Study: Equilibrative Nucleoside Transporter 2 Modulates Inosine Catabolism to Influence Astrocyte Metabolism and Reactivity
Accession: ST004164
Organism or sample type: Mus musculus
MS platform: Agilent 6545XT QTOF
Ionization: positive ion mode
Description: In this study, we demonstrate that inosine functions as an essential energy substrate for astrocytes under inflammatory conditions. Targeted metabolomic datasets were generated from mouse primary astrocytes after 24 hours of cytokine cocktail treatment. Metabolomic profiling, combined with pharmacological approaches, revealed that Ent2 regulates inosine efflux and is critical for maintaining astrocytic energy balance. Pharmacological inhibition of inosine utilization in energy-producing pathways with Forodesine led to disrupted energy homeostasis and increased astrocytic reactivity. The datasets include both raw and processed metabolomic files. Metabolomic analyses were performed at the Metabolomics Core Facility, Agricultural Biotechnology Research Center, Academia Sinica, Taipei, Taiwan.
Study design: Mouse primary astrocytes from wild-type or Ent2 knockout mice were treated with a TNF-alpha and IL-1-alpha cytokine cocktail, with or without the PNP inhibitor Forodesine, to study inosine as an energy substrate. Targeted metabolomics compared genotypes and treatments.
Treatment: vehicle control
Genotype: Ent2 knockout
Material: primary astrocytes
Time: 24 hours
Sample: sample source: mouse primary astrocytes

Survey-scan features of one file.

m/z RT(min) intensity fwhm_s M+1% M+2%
346.126 5.65 5.1e2 3 - -
78.984 5.65 5.1e2 13 - -
113.060 5.65 4.5e2 15 - -
364.587 5.65 3.9e2 2 - -
158.922 5.65 3.7e2 5 - -
127.075 5.65 3.6e2 10 - -
55.054 5.65 3.5e2 4 - -
121.064 5.65 3.4e2 4 - -
427.095 5.66 1.1e3 3 - -
149.023 5.66 7.7e2 21 - -
174.896 5.66 7.2e2 8 - -
291.130 5.66 6.4e2 3 - -
109.064 5.66 5.4e2 4 - -
165.054 5.66 4.5e2 6 - -
278.880 5.66 3.7e2 3 - -
109.076 5.66 3.4e2 5 - -
155.069 5.66 3.2e2 4 - -
122.081 5.67 3.4e2 7 - -
100.075 5.67 3.0e2 8 - -
212.851 5.67 3.0e2 5 - -
427.376 5.67 2.9e2 5 - -
294.854 5.67 5.5e2 6 - -
196.877 5.67 4.0e2 5 - -
202.179 5.67 3.6e2 13 - -
124.085 5.67 3.3e2 4 - -
91.054 5.67 3.2e2 13 - -
405.007 5.68 8.2e2 2 - -
748.295 5.68 6.6e2 2 - -
97.028 5.68 6.0e2 2 - -
115.076 5.68 4.9e2 16 - -
198.196 5.68 3.2e2 4 - -
442.964 5.69 3.7e2 2 - -
153.138 5.69 3.2e2 4 - -
396.199 5.70 9.5e2 6 - -
110.096 5.70 4.1e2 3 - -
366.053 5.71 9.9e2 6 - -
342.017 5.71 9.4e2 4 - -
158.950 5.71 5.1e2 7 - -
304.096 5.72 7.5e2 9 - -
357.961 5.72 6.8e2 7 - -
244.039 5.72 6.6e2 8 - -
162.955 5.73 5.7e2 7 - -
405.095 5.74 1.5e3 4 - -
451.141 5.74 1.1e3 5 - -
341.987 5.74 8.6e2 9 - -
469.152 5.74 5.6e2 5 - -
525.052 5.74 4.1e2 4 - -
550.203 5.75 5.7e2 2 - -
56.049 5.76 6.4e2 9 - -
604.255 5.76 4.6e2 4 - -
1028.837 5.76 4.2e2 2 - -
771.880 5.77 5.1e2 2 - -
143.154 5.77 3.9e2 6 - -
326.013 5.78 4.8e2 9 - -
340.027 5.79 1.4e3 11 - -
205.154 5.80 1.7e3 7 - -
290.146 5.81 4.9e2 3 - -
338.075 5.82 1.6e3 5 - -
726.150 5.82 1.4e3 3 27 -
215.223 5.82 1.2e3 9 - -
103.955 5.82 3.8e2 5 - -
743.084 5.82 1.3e3 4 32 -
103.086 5.82 3.4e2 5 - -
85.084 5.83 7.3e2 9 - -
112.112 5.83 5.1e2 6 - -
133.098 5.83 4.4e2 4 - -
59.060 5.83 4.4e2 5 - -
180.904 5.83 4.2e2 3 - -
189.134 5.83 3.4e2 5 - -
210.196 5.83 2.9e2 3 - -
72.081 5.84 1.5e3 9 - -
70.065 5.84 6.7e2 5 - -
174.896 5.84 5.9e2 5 - -
196.877 5.84 5.3e2 5 - -
212.851 5.84 3.7e2 3 - -
109.076 5.85 3.5e2 19 - -
130.159 5.85 3.0e2 4 - -
743.418 5.86 1.3e3 5 71 -
405.008 5.86 1.3e3 2 - -
712.188 5.87 4.6e2 2 - -
691.066 5.87 3.4e2 3 - -
360.032 5.88 1.6e3 3 - -
322.076 5.88 9.5e2 3 - -
344.058 5.88 7.7e2 3 - -
130.050 5.88 6.3e2 3 - -
304.065 5.88 5.3e2 2 - -
137.096 5.88 3.6e2 11 - -
115.076 5.89 5.4e2 14 - -
1052.948 5.89 4.7e2 5 - -
155.069 5.89 2.9e2 7 - -
258.110 5.90 1.4e3 11 - -
1014.995 5.90 1.4e3 4 21 -
182.081 5.90 5.1e2 31 - -
79.054 5.90 3.9e2 17 - -
111.044 5.90 3.7e2 10 - -
1036.973 5.91 5.1e2 4 - -
82.998 5.92 4.8e2 14 - -
730.181 5.92 3.9e2 3 - -
665.913 5.92 2.3e2 5 - -
567.938 5.92 1.3e3 9 - -
